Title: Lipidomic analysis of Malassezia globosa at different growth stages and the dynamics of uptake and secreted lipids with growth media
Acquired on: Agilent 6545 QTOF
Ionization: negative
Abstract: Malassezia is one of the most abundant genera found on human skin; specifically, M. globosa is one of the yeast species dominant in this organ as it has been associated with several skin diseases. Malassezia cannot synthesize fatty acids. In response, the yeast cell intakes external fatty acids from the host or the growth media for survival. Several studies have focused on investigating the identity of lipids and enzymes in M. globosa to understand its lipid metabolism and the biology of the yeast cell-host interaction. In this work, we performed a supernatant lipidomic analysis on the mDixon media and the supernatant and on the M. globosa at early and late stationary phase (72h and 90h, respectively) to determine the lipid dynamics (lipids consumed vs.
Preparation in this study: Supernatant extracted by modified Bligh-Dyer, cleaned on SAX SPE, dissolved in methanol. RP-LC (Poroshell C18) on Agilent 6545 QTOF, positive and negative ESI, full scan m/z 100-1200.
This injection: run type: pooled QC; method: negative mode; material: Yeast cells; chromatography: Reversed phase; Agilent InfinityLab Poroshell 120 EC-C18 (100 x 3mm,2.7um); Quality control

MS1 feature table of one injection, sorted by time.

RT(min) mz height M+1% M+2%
18.41 156.014 1.3e3 - -
18.45 104.997 2.6e3 - -
18.45 249.021 1.2e3 - -
18.45 1507.345 1.0e3 - -
18.45 1412.335 1.0e3 79 -
18.45 314.080 1.3e3 - -
18.45 105.017 1.1e3 - -
18.46 149.009 2.4e3 - -
18.46 416.326 1.4e3 - -
18.46 1492.351 1.3e3 84 -
18.46 297.048 1.1e3 - -
18.46 1462.341 1.5e3 - -
18.46 1509.344 1.3e3 67 46
18.46 1211.290 1.3e3 - -
18.46 161.004 1.2e3 - -
18.46 224.028 1.1e3 - -
18.47 1421.345 1.8e3 107 -
18.47 206.014 1.6e3 - -
18.47 1221.132 1.7e3 37 -
18.47 1468.339 1.6e3 58 -
18.47 166.042 1.5e3 - -
18.47 490.317 1.2e3 - -
18.47 1491.351 1.1e3 - -
18.48 1217.136 1.9e3 - -
18.48 167.038 1.2e3 - -
18.48 1508.347 1.2e3 - -
18.49 132.867 1.4e3 - -
18.50 1212.290 1.3e3 77 52
18.50 248.971 1.8e3 - -
18.51 201.022 1.3e3 - -
18.51 529.322 1.1e3 - -
18.52 559.329 1.7e3 - -
18.54 429.304 1.8e3 - -
18.54 278.033 1.0e3 - -
18.55 218.929 2.3e3 - -
18.55 1157.168 1.8e3 - -
18.56 175.873 1.5e3 - -
18.57 1161.167 1.0e3 55 -
18.58 474.312 1.2e3 - -
18.59 174.007 2.3e3 - -
18.59 104.001 1.2e3 - -
18.61 429.283 1.1e3 - -
18.61 139.007 1.7e3 - -
18.61 340.205 1.1e3 - -
18.61 175.021 1.0e3 - -
18.62 149.005 1.3e3 - -
18.63 147.008 2.2e3 - -
18.64 1219.135 2.5e3 - -
18.64 176.020 1.0e3 - -
18.65 218.053 1.6e3 - -
18.65 206.014 1.4e3 - -
18.65 501.308 1.0e3 - -
18.65 172.830 1.1e3 - -
18.67 189.022 1.3e3 - -
18.70 1158.170 1.7e3 104 91
18.70 112.007 1.6e3 - -
18.71 309.175 1.2e3 - -
18.71 458.316 1.1e3 - -
18.73 461.329 1.1e3 - -
18.74 326.188 1.3e3 - -
18.76 1099.201 1.0e3 47 -
18.77 186.007 1.9e3 - -
18.77 232.013 1.3e3 - -
18.77 543.318 1.2e3 - -
18.78 1305.335 1.5e3 - -
18.78 1404.332 1.2e3 108 86
18.79 1307.334 1.5e3 78 -
18.79 128.998 1.3e3 - -
18.79 1374.325 2.9e3 - -
18.80 1349.323 1.0e3 97 83
18.80 233.009 2.0e3 - -
18.81 129.021 1.4e3 - -
18.81 713.622 1.2e3 - -
18.81 1306.335 1.6e3 - -
18.82 1309.331 1.2e3 - -
18.82 457.300 1.1e3 - -
18.86 297.048 1.3e3 - -
18.87 1345.276 1.8e3 93 81
18.87 162.007 1.1e3 - -
18.87 1233.280 1.0e3 - -
18.90 157.014 1.7e3 - -
18.90 1159.169 1.5e3 - -
18.91 142.925 1.2e3 - -
18.92 297.154 1.2e3 - -
18.95 340.204 1.0e3 - -
18.97 235.024 1.1e3 - -
19.00 207.010 1.3e3 - -
19.00 113.003 2.0e3 - -
19.01 157.014 1.7e3 - -
19.01 218.031 1.2e3 - -
19.01 134.894 1.5e3 - -
19.02 472.315 1.1e3 - -
19.03 128.998 1.1e3 - -
19.03 309.174 1.0e3 - -
19.05 461.330 1.0e3 - -
19.06 156.014 1.3e3 - -
19.10 147.009 2.4e3 - -
19.10 248.024 1.0e3 - -
19.11 248.960 1.1e3 - -
19.11 490.321 1.1e3 - -
19.12 680.623 1.9e3 - -
19.13 205.052 1.0e3 - -
19.13 118.996 1.3e3 - -
19.15 157.011 1.6e3 - -
19.17 1311.129 1.2e3 - -
19.17 132.923 2.8e3 - -
19.18 149.006 1.2e3 - -
19.18 415.322 1.8e3 - -
19.19 1310.126 1.4e3 - -
19.20 501.307 1.1e3 - -
19.20 216.016 1.1e3 - -
19.21 142.925 1.2e3 - -
19.21 149.008 1.8e3 - -
19.21 235.022 1.1e3 - -
19.22 247.062 1.2e3 - -
19.22 119.025 1.1e3 - -
19.23 1495.364 1.7e3 82 -
19.23 1536.361 1.1e3 - -
19.23 1537.359 3.2e3 123 -
19.23 218.928 1.6e3 - -
19.23 1498.363 1.5e3 - -
19.23 297.048 1.1e3 - -
19.25 315.076 1.2e3 - -
19.26 133.009 2.1e3 - -
19.27 1099.201 1.2e3 - -
19.27 146.012 1.9e3 - -
19.29 1097.202 1.1e3 - -
19.30 335.013 1.2e3 - -
19.31 461.330 1.2e3 - -
19.31 458.319 1.1e3 - -
19.31 149.005 1.2e3 - -
19.32 1501.157 1.4e3 - -
19.33 206.014 1.3e3 - -
19.36 1500.159 1.2e3 - -
19.38 104.997 2.1e3 - -
19.38 1286.307 1.1e3 85 57
19.39 103.002 3.1e3 - -
19.39 257.938 1.1e3 - -
19.39 118.997 1.2e3 - -
19.40 1161.167 2.8e3 - -
19.40 148.008 1.1e3 - -
19.40 248.025 1.1e3 - -
19.41 139.007 1.7e3 - -
19.41 128.998 1.6e3 - -
19.41 559.329 1.4e3 - -
19.41 453.292 1.1e3 - -
19.42 1162.167 1.7e3 - -
19.42 202.019 1.9e3 - -
19.42 1249.216 1.0e3 - -
19.43 186.957 1.1e3 - -
19.43 204.018 2.4e3 - -
19.44 1176.782 1.0e3 - -
19.46 559.325 1.1e3 - -
19.46 190.019 1.6e3 - -
19.46 1502.157 1.2e3 84 -
19.48 827.572 1.4e3 51 -
19.48 490.318 1.2e3 50 -
19.48 712.581 2.1e3 - -
19.48 811.577 1.6e3 65 66
19.48 757.567 1.2e3 48 -
19.48 174.024 1.2e3 - -
19.49 557.370 1.2e3 - -
19.49 810.580 1.1e3 - -
19.50 529.323 1.3e3 - -
19.50 309.176 1.3e3 - -
19.50 1218.135 1.1e3 - -
19.51 170.832 1.7e3 - -
19.51 714.581 3.2e3 30 -
19.51 769.566 1.2e3 - -
19.51 460.335 1.2e3 - -
19.52 559.330 1.5e3 - -
19.52 284.269 1.2e3 - -
19.52 193.011 1.1e3 - -
19.53 203.016 2.4e3 - -
19.53 429.304 1.6e3 - -
19.54 175.023 1.0e3 - -
19.56 104.001 1.1e3 - -
19.58 461.329 1.5e3 - -
19.58 502.324 1.2e3 - -
19.59 205.051 1.2e3 - -
19.61 1448.343 1.8e3 - -
19.61 1379.352 1.3e3 - -
19.61 134.865 1.1e3 - -
19.62 1380.354 1.8e3 110 81
19.62 192.015 1.2e3 - -
19.62 175.874 1.1e3 - -
19.62 415.321 1.6e3 - -
19.63 461.330 1.2e3 - -
19.63 462.314 1.6e3 - -
19.63 558.330 1.3e3 - -
19.63 235.023 1.1e3 - -
19.64 102.005 1.1e3 - -
19.68 128.001 1.2e3 - -
19.69 187.004 2.7e3 - -
19.69 457.300 1.4e3 - -
19.69 1306.300 1.3e3 115 74
19.70 1419.293 2.2e3 - -
19.70 204.997 1.9e3 - -
19.71 297.048 1.5e3 - -
19.71 248.961 1.0e3 - -
